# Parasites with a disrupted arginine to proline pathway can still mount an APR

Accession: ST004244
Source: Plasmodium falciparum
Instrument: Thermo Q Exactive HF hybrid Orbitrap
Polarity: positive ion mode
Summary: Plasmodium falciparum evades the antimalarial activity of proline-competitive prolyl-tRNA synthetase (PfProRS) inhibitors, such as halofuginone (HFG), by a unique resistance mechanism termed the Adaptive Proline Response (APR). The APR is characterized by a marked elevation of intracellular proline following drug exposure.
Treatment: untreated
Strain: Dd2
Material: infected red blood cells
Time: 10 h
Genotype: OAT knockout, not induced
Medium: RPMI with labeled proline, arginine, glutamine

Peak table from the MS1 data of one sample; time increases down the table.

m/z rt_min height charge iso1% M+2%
163.075 1.99 1.3e6 1 13 -
239.127 1.99 1.1e6 1 18 -
107.085 1.99 1.1e6 - - -
540.535 1.99 6.9e5 1 48 -
637.623 1.99 9.6e5 - - -
135.080 2.00 4.0e6 1 10 -
133.065 2.00 7.0e5 - - -
397.200 2.01 1.5e6 1 32 -
295.117 2.01 1.5e6 1 19 -
269.128 2.01 1.2e6 - - -
91.054 2.01 1.1e6 1 10 -
103.801 2.01 9.6e5 - - -
103.802 2.01 8.9e5 - - -
108.058 2.01 5.6e5 - - -
275.258 2.01 5.5e5 - - -
108.059 2.01 5.0e5 - - -
638.626 2.01 4.1e5 - - -
136.021 2.01 3.9e5 - - -
261.242 2.01 5.3e5 - - -
488.300 2.01 5.0e5 1 30 -
387.192 2.02 2.8e6 1 19 -
226.180 2.02 1.8e6 1 14 -
123.081 2.02 1.0e6 - - -
244.190 2.02 8.5e5 1 17 -
209.153 2.02 4.0e5 - - -
228.196 2.03 1.2e6 - - -
247.226 2.03 1.5e6 1 16 -
120.089 2.03 7.7e5 - - -
420.346 2.03 6.2e5 1 24 -
542.249 2.03 4.0e5 1 29 -
208.169 2.03 3.9e5 - - -
217.107 2.04 3.9e5 - - -
194.154 2.04 4.8e5 - - -
290.159 2.04 4.2e5 - - -
264.253 2.04 3.9e5 - - -
192.138 2.05 2.7e6 1 14 -
284.294 2.05 1.1e6 1 20 -
237.992 2.05 1.1e6 - - -
501.988 2.05 9.9e5 - - -
354.336 2.05 7.7e5 - - -
